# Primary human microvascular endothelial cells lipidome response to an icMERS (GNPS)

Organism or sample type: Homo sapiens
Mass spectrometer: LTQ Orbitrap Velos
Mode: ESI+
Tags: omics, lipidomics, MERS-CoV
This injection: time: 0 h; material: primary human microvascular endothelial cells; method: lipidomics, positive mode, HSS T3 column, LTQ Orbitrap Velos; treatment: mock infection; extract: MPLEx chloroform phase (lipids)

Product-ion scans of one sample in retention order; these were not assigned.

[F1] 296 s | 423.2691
>25%	377.3067	378.2740
5-25%	405.2675
<5%	321.2399	347.2478	363.2079	365.3401	376.2786	406.3761	414.8941

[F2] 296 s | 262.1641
>25%	149.0593	202.1211	204.1012	216.1470	230.1169
5-25%	163.0751	164.1061	188.1057	217.1201	244.1412

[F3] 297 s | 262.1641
>25%	217.1856	227.1119	244.1881	245.1278
5-25%	109.0955	127.1634	139.0953	149.0257	204.1400	230.1820

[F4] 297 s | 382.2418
>25%	140.1220	364.3045	365.2459
5-25%	101.0891	150.1726	308.2047	322.2620	337.2688	347.2364	351.2540

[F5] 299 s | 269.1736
>25%	165.0906	165.1633	209.1530	233.1529	251.1631	269.1711
5-25%	109.1007	123.1164	195.1374	205.1581

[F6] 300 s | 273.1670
>25%	239.1274	273.1668
5-25%	111.0800	113.0592	143.1062	193.1219	211.1325	218.1284	221.1169	257.1382

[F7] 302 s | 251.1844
>25%	117.0867	175.1531	233.1795
5-25%	59.0174	123.1031	191.1176	193.1397	205.1669	209.1493	215.2131

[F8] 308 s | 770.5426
>25%	394.2996	395.3746	629.6625	735.6606	740.6769	743.6221	752.8529	753.5782	761.9755	770.5329

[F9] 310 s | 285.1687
>25%	239.1637	267.1583
5-25%	137.0596	151.0750	151.1479	183.0647	197.0798	221.1532	222.9679	249.1469

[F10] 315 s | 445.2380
>25%	195.1035	253.1555	311.1850	313.1909	371.2101
5-25%	137.0505	181.0793	239.1031	385.2705	427.2941

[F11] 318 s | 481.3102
>25%	157.0493	369.1878	387.2424	405.2247	423.3152	463.3801	464.3040
5-25%	123.1504	353.3112	421.3574

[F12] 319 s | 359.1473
>25%	91.0537	302.1855	303.1888
<5%	105.0331	123.0413	127.0388	270.2057

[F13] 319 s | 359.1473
>25%	127.0308	249.0999	251.0677	267.1043	302.1982	303.2003	341.1597
5-25%	91.0953	97.0438	145.0865

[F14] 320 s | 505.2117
>25%	376.2692	433.2252	475.2188	476.2095	488.2161
5-25%	130.1482	445.2095	446.2711	462.1998	487.4168

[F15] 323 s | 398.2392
>25%	297.2507	380.1911	381.2391
5-25%	310.2460	338.2970	351.3106	352.2690	362.3130	363.2702	366.2155

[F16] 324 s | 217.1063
>25%	155.0511	173.0602	189.1377	199.1336
5-25%	111.1135	129.0379	149.1120	161.1240	175.2214	200.1150

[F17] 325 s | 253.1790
>25%	113.0594	195.1007	235.1687	253.1766
5-25%	123.0802	125.0958	151.0723	193.1216	217.1583	235.1321

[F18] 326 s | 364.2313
>25%	140.1431	346.2482
5-25%	113.0593	280.1649	308.1958
<5%	97.0644	99.0435	281.1719	292.1992	317.2067

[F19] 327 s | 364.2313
>25%	140.0811	346.2543
5-25%	113.0860	123.0759	290.2351	292.1163	304.2358	308.2010	329.2809	347.1657

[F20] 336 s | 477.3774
>25%	102.1327
5-25%	376.3030	377.3024	378.2664	403.2254	459.3000	460.3206
<5%	255.2323	419.2196	447.3470

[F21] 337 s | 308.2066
>25%	221.1017	251.1602	253.1176	291.1749
5-25%	117.1086	175.0626	233.2274	263.1292	273.2124	277.2179

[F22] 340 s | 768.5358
>25%	376.4240	393.2827	751.5954
5-25%	392.3399	750.5760
<5%	308.2960	465.3538	649.3217	707.4852	752.3868

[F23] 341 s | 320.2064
>25%	285.1292	303.1638
5-25%	113.1089	123.1451	127.0327	185.1169	227.1196	245.1230	302.0771	320.2055

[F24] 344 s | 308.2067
>25%	207.0802	224.1078	290.1911	291.1584
5-25%	225.1201	250.2450	252.1695	273.1083
<5%	248.2928	272.3195

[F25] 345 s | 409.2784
>25%	391.2058	392.2343
5-25%	292.2516	293.1845	309.2750	333.2625	335.2478	336.3013	349.2323	351.2790

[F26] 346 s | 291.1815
>25%	221.1505
5-25%	149.0594
<5%	123.0801	137.0961	139.0724	151.0722	163.1113	245.1526	273.1487	273.1838

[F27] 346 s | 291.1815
>25%	221.1659	235.0491	273.1713
5-25%	179.1147	209.1733	231.0618	233.1154	245.1979	249.2669	274.1669

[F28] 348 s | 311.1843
>25%	293.1646
5-25%	123.0379	195.1278	237.2023	251.1494	253.0706	255.1472	265.1571	275.1539	294.0273

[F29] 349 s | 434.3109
>25%	376.3122	389.1581	416.4021
5-25%	333.2719	353.2191	371.3429	388.1938	392.2558	399.1973	417.4313

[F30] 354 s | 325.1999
>25%	307.1610
5-25%	123.0547	137.0448	179.0850	251.1292	265.1949	267.1379	279.2047	289.1860	293.1343

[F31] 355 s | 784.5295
>25%	409.3049
5-25%	133.0858	199.1324	207.9977	393.3096	464.3941
<5%	184.0743	464.7737	650.5223	693.1750

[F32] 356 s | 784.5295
>25%	393.2116	409.3270	767.5944
5-25%	394.3436	742.2212	745.7450	749.5491	755.0787	766.5640
<5%	748.8115

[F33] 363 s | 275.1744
>25%	153.0811	219.1227	257.1674
5-25%	149.1024	215.1342	217.1158	229.1526	233.1290	247.2118	258.1916

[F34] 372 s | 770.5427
>25%	393.2917	394.3401	395.2945	735.5634	741.1416	752.7561	753.4713
5-25%	379.3676	398.2877	629.6440

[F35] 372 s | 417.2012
>25%	99.0439	119.0852	120.0884	123.0806	135.0433	137.0967	140.1429	149.0620	347.2180	358.2493

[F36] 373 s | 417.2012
>25%	399.2123	400.2068
5-25%	341.2695	357.2220	359.3455	370.3398	372.2130	381.3651	382.2859	385.3080

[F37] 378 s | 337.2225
>25%	319.2457	320.2259
5-25%	209.1414	253.1732	267.2476	277.2558	279.2427	291.2246	292.2432	301.2594

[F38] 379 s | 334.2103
>25%	251.1626	316.2616
5-25%	250.1304	260.1780	292.2838	317.3069
<5%	97.1081	149.1707	306.2973	315.2244

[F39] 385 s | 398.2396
>25%	297.2489	380.3136	381.2579
5-25%	283.2729	338.3321	352.2065	353.3214	363.3343	366.3616	379.4624

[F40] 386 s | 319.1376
>25%	249.1791	273.0867	301.2429
5-25%	149.0683	221.2398	251.2529	259.2382	261.1886	277.2178	302.1694

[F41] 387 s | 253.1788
>25%	107.0851	109.1008	123.0800	125.0956	137.0958	149.0593	149.1321	164.0827	177.1270	253.1757

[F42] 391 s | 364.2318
>25%	140.1514	346.2476
5-25%	88.1247	224.1701	280.1946	290.3069	292.2882	308.2278	319.2851	347.2028

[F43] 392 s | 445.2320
>25%	255.1762	313.2568	329.2588	371.2721	427.2826	428.2702	429.1633
5-25%	239.1964	387.2855	399.3241

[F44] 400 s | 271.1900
>25%	225.1142	235.1471	253.1528
5-25%	113.1199	183.1736	197.1014	215.1503	229.1805	243.2806	254.2331

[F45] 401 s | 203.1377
>25%	155.1444	161.1381	175.1087	185.1315
5-25%	112.0871	113.1534	133.1063	140.1313	147.1171	170.1073

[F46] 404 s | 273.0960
>25%	213.0830	255.1735
5-25%	151.0880	203.0678	215.1565	217.1638	231.0963	237.2145	245.2328	256.1385

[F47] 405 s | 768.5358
>25%	376.2569	392.3475	393.3405	751.5710
5-25%	292.2363	293.2872	377.2641	394.0069	467.5315	749.9604

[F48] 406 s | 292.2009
>25%	209.0990	210.2164	274.2348	275.1387
5-25%	131.1193	170.1640	221.1794	233.2246	235.1837	236.2334

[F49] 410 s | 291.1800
>25%	235.0997	273.1642
5-25%	149.0625	169.1202	179.0712	221.1368	231.0721	233.1741	245.1549	255.2167

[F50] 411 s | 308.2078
>25%	221.1280	253.1513	277.1342	291.2248
5-25%	195.1069	208.1079	249.1568	251.1585	263.1744	273.2830

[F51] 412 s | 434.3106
>25%	376.2586	434.3130
5-25%	109.0615	117.0600	132.1745	158.8233	212.1934	262.2054
<5%	107.0552	112.9062

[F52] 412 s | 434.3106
>25%	376.2465	416.3232	417.3421
5-25%	99.0868	333.2849	374.1987	377.0106	383.3222	389.2957	399.2518

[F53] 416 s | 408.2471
>25%	292.2044	332.2786
5-25%	308.2258	334.2135	360.2733	361.2555	390.3193	391.2829
<5%	337.2654	393.3787

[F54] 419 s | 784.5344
>25%	408.4355	409.2930	755.1485	766.3580	767.3884
5-25%	376.3169	393.1951	407.3511	749.6516	754.1243

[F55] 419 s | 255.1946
>25%	191.1794	195.1376	209.1897	219.1737	237.1844
5-25%	109.1009	177.1635	195.0653	223.0961	227.0913

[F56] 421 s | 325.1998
>25%	307.2603
5-25%	123.0764	137.0753	179.1785	251.1861	265.1708	267.1402	279.2368	289.2192	293.1703

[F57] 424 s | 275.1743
>25%	153.0849	219.1293	229.1570	257.1436
5-25%	149.1264	189.1100	215.1051	217.1216	233.2323	247.1925

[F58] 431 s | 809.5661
>25%	398.3830	434.3160	749.4645	751.3146	791.4509	792.4320	793.3718	800.7939
5-25%	624.6704	649.3425

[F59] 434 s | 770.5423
>25%	393.2615	394.3647	395.3618	740.8410	752.5731	753.5986	770.5403
5-25%	379.3535	735.5666	739.8758

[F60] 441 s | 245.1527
>25%	123.0967	149.1076	173.1246	175.1522	187.1680	189.1008	201.2111	203.1657	217.1894	227.1954
